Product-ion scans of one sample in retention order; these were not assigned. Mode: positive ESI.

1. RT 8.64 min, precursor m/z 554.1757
(73.0481, 10%);(207.0327, 22%);(223.0634, 37%);(266.9987, 44%);(281.0501, 38%);(297.0830, 6%);(341.0154, 7%);(355.0706, 100%);(371.1010, 74%)

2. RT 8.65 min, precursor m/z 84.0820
(41.0410, 30%);(42.0362, 100%);(43.0566, 18%);(57.9359, 8%)

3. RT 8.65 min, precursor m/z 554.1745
(73.0482, 13%);(207.0340, 26%);(223.0626, 42%);(266.9987, 46%);(281.0512, 44%);(297.0814, 11%);(341.0125, 5%);(355.0698, 100%);(371.1000, 73%)

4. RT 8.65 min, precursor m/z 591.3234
(97.0294, 22%);(133.1004, 5%);(139.0384, 29%);(207.0383, 4%);(261.0111, 6%);(281.0524, 3%);(321.0336, 5%);(321.0537, 2%);(574.2744, 4%);(591.3222, 100%)

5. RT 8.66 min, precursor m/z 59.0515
(41.0435, 4%);(42.0142, 18%);(43.0205, 100%);(44.0330, 5%);(59.0487, 5%)

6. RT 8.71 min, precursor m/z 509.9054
(107.0498, 12%);(133.0662, 7%);(145.0637, 10%);(147.0743, 5%);(163.0712, 11%);(256.2620, 100%);(265.1167, 7%)

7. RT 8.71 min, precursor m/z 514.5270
(256.2643, 22%);(257.2670, 97%);(258.2709, 100%);(259.2730, 36%)

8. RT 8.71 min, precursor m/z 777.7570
(256.2649, 62%);(394.8698, 50%);(395.3745, 6%);(403.8803, 15%);(404.3767, 5%);(522.4998, 100%);(523.0004, 43%)

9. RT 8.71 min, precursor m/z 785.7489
(275.2350, 43%);(395.3795, 8%);(402.8625, 100%);(403.3619, 19%);(403.8751, 15%);(404.3731, 13%);(522.4899, 26%);(523.0002, 10%);(530.4894, 76%);(530.9985, 25%)

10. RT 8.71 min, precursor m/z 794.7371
(256.2647, 45%);(275.2358, 8%);(402.8578, 12%);(411.3552, 10%);(411.8519, 36%);(412.3530, 18%);(539.4789, 100%);(539.9811, 38%);(567.4413, 47%);(568.4321, 8%)

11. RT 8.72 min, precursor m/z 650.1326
(267.2455, 21%);(394.8749, 86%);(395.1834, 100%);(395.3798, 36%);(403.8773, 27%);(404.3845, 12%);(453.3519, 10%);(522.5005, 77%);(523.0014, 39%);(632.4196, 8%)

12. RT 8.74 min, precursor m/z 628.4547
(107.0497, 21%);(133.0648, 29%);(256.2619, 100%);(265.2522, 17%);(282.2759, 60%);(315.2342, 40%);(347.2593, 26%);(373.1906, 17%);(547.2606, 54%);(607.2728, 21%)

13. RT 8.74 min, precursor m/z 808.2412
(163.0786, 20%);(256.2584, 84%);(257.2735, 25%);(313.2676, 56%);(509.3841, 35%);(552.4867, 49%);(552.9897, 68%);(745.4821, 29%);(746.4628, 43%);(746.4872, 100%)

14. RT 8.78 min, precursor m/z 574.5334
(264.2710, 24%);(293.2621, 74%);(302.2725, 30%);(433.8958, 100%);(434.3944, 35%);(442.8958, 23%);(538.4464, 35%);(556.4475, 31%);(556.4697, 51%);(574.5267, 48%)

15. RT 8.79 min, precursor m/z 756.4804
(100.0754, 9%);(121.0622, 8%);(142.1259, 6%);(163.0771, 21%);(265.2513, 23%);(282.2749, 100%);(307.1300, 25%);(343.3574, 33%);(440.3263, 20%);(756.4854, 26%)

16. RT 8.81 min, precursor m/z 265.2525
(55.0544, 80%);(67.0544, 63%);(69.0701, 87%);(79.0544, 73%);(81.0692, 97%);(83.0845, 76%);(93.0689, 52%);(95.0857, 100%);(97.1009, 57%);(135.1160, 56%)

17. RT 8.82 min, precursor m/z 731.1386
(280.2604, 7%);(308.7501, 7%);(309.2370, 83%);(309.7403, 33%);(336.2134, 27%);(449.8820, 100%);(450.3784, 42%);(633.4784, 15%)

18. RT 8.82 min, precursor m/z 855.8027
(293.2581, 8%);(339.2860, 15%);(413.3979, 4%);(433.8981, 58%);(434.4025, 15%);(442.9035, 8%);(574.5289, 100%);(575.0364, 46%);(575.5300, 7%)

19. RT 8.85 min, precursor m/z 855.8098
(293.2600, 9%);(433.8956, 37%);(434.3988, 15%);(442.9139, 4%);(574.5295, 100%);(575.0181, 7%);(575.0398, 24%)

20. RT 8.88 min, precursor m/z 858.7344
(97.1019, 6%);(111.1167, 4%);(361.3805, 17%);(379.3929, 83%);(397.4058, 16%);(415.4134, 100%);(577.4625, 27%)

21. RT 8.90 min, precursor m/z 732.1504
(282.2802, 68%);(338.1982, 48%);(339.2069, 100%);(450.3689, 21%);(450.8685, 61%);(451.3194, 83%);(451.3729, 55%);(591.5065, 67%);(592.0044, 35%);(619.4775, 26%)

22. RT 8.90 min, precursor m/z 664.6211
(235.2042, 9%);(282.2838, 17%);(313.2790, 10%);(329.3311, 36%);(347.3376, 49%);(365.1764, 11%);(365.3359, 35%);(383.3546, 100%);(383.3710, 20%);(611.4613, 32%)

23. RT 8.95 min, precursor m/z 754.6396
(282.2726, 7%);(381.3304, 7%);(417.2137, 9%);(437.3571, 20%);(437.3790, 5%);(455.3108, 8%);(455.3720, 100%);(473.2875, 21%);(473.3690, 10%);(719.5637, 9%)

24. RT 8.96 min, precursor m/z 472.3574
(95.0846, 16%);(109.0976, 13%);(201.1592, 9%);(339.2917, 88%);(401.3795, 13%);(419.3847, 13%);(437.3180, 100%);(437.3535, 33%);(437.3727, 20%);(472.3635, 28%)

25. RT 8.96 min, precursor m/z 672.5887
(91.0529, 7%);(117.0690, 8%);(131.0868, 8%);(181.0867, 5%);(223.1336, 5%);(282.2723, 8%);(282.2885, 11%);(337.2903, 7%);(355.2999, 100%);(391.3214, 14%)

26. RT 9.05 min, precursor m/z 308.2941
(69.0708, 63%);(81.0708, 82%);(83.0869, 52%);(95.0860, 73%);(97.1026, 40%);(109.1012, 60%);(121.1006, 41%);(273.2581, 55%);(291.2668, 100%);(308.2909, 63%)

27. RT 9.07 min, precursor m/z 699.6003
(355.2949, 4%);(382.3078, 10%);(384.3241, 24%);(399.3348, 18%);(401.3485, 18%);(663.5817, 100%);(681.5838, 27%);(699.5961, 28%)

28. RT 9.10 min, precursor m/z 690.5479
(84.0471, 5%);(126.0547, 30%);(138.0555, 14%);(168.0664, 9%);(186.0782, 17%);(204.0867, 100%);(395.1873, 5%);(409.1947, 7%);(672.4854, 5%);(690.5441, 13%)

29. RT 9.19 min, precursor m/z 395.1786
(111.1145, 2%);(119.0909, 4%);(133.0985, 2%);(143.0870, 4%);(159.1189, 2%);(173.0918, 1%);(197.1332, 3%);(336.3235, 11%);(377.3365, 12%);(395.1787, 100%)

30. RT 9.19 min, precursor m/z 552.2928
(107.0490, 59%);(121.0640, 43%);(133.0654, 62%);(145.0630, 65%);(147.0808, 36%);(163.0771, 100%);(177.0908, 39%);(265.1198, 51%);(325.1369, 53%);(343.1567, 45%)

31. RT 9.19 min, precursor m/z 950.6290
(259.1699, 100%);(545.2962, 8%);(691.3380, 21%);(785.4587, 8%);(803.4700, 31%);(841.5438, 24%);(859.5281, 26%);(897.5768, 24%);(915.5825, 8%);(950.6393, 96%)

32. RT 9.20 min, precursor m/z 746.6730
(384.3234, 33%);(401.3507, 29%);(665.5911, 100%);(683.6046, 19%);(701.6138, 49%);(739.5966, 4%)

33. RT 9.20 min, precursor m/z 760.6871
(384.3239, 32%);(401.3523, 33%);(665.5928, 100%);(683.6019, 22%);(701.6140, 51%)

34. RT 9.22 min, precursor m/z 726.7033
(364.3567, 8%);(381.3833, 29%);(645.6227, 100%);(663.6351, 30%);(681.6469, 71%)

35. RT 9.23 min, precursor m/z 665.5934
(105.0694, 8%);(117.0691, 7%);(131.0836, 8%);(173.1281, 5%);(355.2957, 22%);(367.2948, 7%);(384.3230, 98%);(401.3485, 54%);(647.6255, 9%);(665.5906, 100%)

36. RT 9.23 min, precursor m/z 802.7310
(102.1284, 100%);(384.3292, 16%);(645.6277, 31%);(665.5898, 18%);(667.5953, 64%);(681.6455, 38%);(701.6138, 40%);(703.6194, 28%);(739.5638, 85%);(802.7317, 90%)

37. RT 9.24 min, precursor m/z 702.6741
(105.0701, 5%);(356.3027, 11%);(368.3025, 5%);(384.3239, 32%);(385.3278, 85%);(401.3508, 37%);(402.3544, 48%);(666.5952, 100%);(667.6064, 7%);(684.6068, 29%)

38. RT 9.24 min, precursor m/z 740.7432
(364.3525, 8%);(381.3833, 26%);(384.3235, 11%);(385.3283, 15%);(645.6230, 100%);(663.6349, 24%);(681.6437, 81%)

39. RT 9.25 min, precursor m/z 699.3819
(105.0713, 9%);(119.0869, 12%);(355.2958, 35%);(382.3181, 36%);(384.3211, 42%);(399.3369, 12%);(401.3519, 15%);(663.5723, 100%);(664.5383, 12%);(681.5884, 95%)

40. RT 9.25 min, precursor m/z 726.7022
(355.3022, 10%);(364.3562, 8%);(367.3054, 5%);(381.3823, 31%);(384.3264, 44%);(401.3509, 13%);(645.6241, 100%);(663.6365, 29%);(665.5876, 17%);(681.6451, 74%)

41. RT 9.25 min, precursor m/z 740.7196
(364.3633, 11%);(381.3843, 39%);(645.6296, 100%);(663.6329, 25%);(681.6498, 77%);(682.6739, 5%);(726.6107, 8%)

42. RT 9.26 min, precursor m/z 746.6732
(355.2972, 5%);(384.3259, 36%);(401.3514, 34%);(665.5945, 100%);(683.6048, 22%);(701.6158, 45%);(746.6715, 5%)

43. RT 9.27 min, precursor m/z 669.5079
(186.1533, 31%);(231.1706, 55%);(393.3444, 45%);(394.3549, 36%);(421.3444, 54%);(422.3446, 32%);(616.4958, 49%);(652.4974, 100%);(652.5279, 48%);(669.5005, 34%)

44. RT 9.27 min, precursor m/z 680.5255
(364.3609, 10%);(381.3791, 31%);(447.3614, 22%);(564.4327, 14%);(645.4871, 11%);(645.5880, 11%);(645.6265, 100%);(663.4770, 12%);(663.5129, 19%);(663.6299, 31%)

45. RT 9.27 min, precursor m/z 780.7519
(284.3017, 6%);(310.3164, 5%);(364.3810, 4%);(381.3811, 20%);(479.3727, 20%);(645.6274, 100%);(663.6345, 48%);(681.6469, 97%);(744.6409, 5%)

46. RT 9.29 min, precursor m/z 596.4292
(284.2936, 100%);(285.2965, 31%);(286.3009, 23%);(287.3013, 5%);(310.3092, 11%);(311.3125, 12%);(312.3153, 14%)

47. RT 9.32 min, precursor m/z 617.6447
(284.2941, 40%);(285.2967, 100%);(286.3069, 53%);(306.2704, 6%);(307.2736, 7%);(310.3095, 10%);(332.2959, 25%);(333.2969, 34%);(334.2935, 26%);(599.4864, 4%)

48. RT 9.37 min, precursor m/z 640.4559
(69.0725, 12%);(133.0633, 11%);(135.1208, 15%);(284.2890, 20%);(310.3102, 100%);(332.2947, 50%);(339.3251, 10%);(587.4597, 13%);(605.4605, 9%);(640.4566, 9%)

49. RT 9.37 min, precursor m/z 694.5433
(231.1678, 46%);(284.2981, 12%);(310.3088, 20%);(419.3673, 27%);(447.3546, 33%);(464.3846, 14%);(564.4341, 19%);(578.4510, 16%);(677.4800, 18%);(677.5182, 100%)

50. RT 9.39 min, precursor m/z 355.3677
(46.0695, 100%);(73.0495, 12%);(79.0582, 4%);(117.0716, 17%);(131.0944, 21%);(145.0605, 17%)

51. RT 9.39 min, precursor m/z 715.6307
(384.3271, 26%);(398.3377, 22%);(401.3560, 15%);(406.3390, 6%);(415.3679, 22%);(679.5498, 4%);(679.6125, 100%);(697.6080, 12%);(697.6561, 5%);(715.6245, 26%)

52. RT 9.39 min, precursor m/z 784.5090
(133.0594, 20%);(147.0782, 28%);(163.0736, 26%);(310.3036, 100%);(310.3239, 26%);(475.2808, 26%);(475.3772, 57%);(724.5957, 24%);(749.5330, 56%);(784.5206, 33%)

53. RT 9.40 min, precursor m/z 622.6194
(275.2732, 13%);(277.2813, 12%);(284.2940, 46%);(293.2830, 13%);(294.2843, 13%);(295.2916, 15%);(310.3090, 60%);(311.3118, 74%);(312.3171, 100%);(313.3211, 33%)

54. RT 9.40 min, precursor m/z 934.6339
(415.1757, 18%);(471.2338, 23%);(527.2953, 35%);(581.2371, 25%);(637.2937, 28%);(693.3603, 28%);(731.4041, 25%);(749.4194, 57%);(805.4806, 17%);(934.6332, 100%)

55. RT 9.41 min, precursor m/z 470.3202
(80.0494, 100%);(81.0690, 10%);(109.0997, 6%);(111.1193, 8%);(371.3693, 22%);(406.3945, 8%);(417.3558, 46%);(435.3684, 31%);(435.4082, 47%)

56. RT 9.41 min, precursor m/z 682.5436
(245.1852, 11%);(275.2724, 6%);(310.3092, 13%);(381.3840, 13%);(382.3848, 22%);(421.3396, 7%);(552.4333, 9%);(646.6252, 100%);(664.6382, 26%);(665.5187, 19%)

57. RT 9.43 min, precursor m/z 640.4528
(83.0857, 6%);(95.0883, 7%);(275.2805, 11%);(293.2817, 11%);(297.2488, 12%);(310.3065, 100%);(332.2939, 9%);(587.4547, 12%);(605.4564, 8%);(605.4758, 8%)

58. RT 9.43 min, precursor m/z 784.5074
(275.2730, 20%);(310.3130, 85%);(365.3621, 37%);(381.3798, 78%);(382.3867, 100%);(393.3360, 24%);(587.4437, 28%);(646.6025, 65%);(646.6315, 43%);(784.5010, 35%)

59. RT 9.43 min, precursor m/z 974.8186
(245.1861, 20%);(358.2621, 4%);(421.3352, 9%);(439.3557, 6%);(552.4294, 16%);(647.4628, 4%);(665.5152, 100%)

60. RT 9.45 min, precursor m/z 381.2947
(81.0745, 6%);(94.0648, 22%);(109.1033, 3%);(136.1115, 15%);(213.1041, 39%);(255.1476, 48%);(255.1724, 5%);(297.1963, 52%);(339.2419, 36%);(381.3001, 100%)

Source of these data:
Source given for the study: unidentified soil organisms
Instrument: TripleTOF 5600
Sample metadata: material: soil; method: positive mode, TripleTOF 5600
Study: Nitrogen deposition soil samples
Tags: untargeted soil metabolomics
Repository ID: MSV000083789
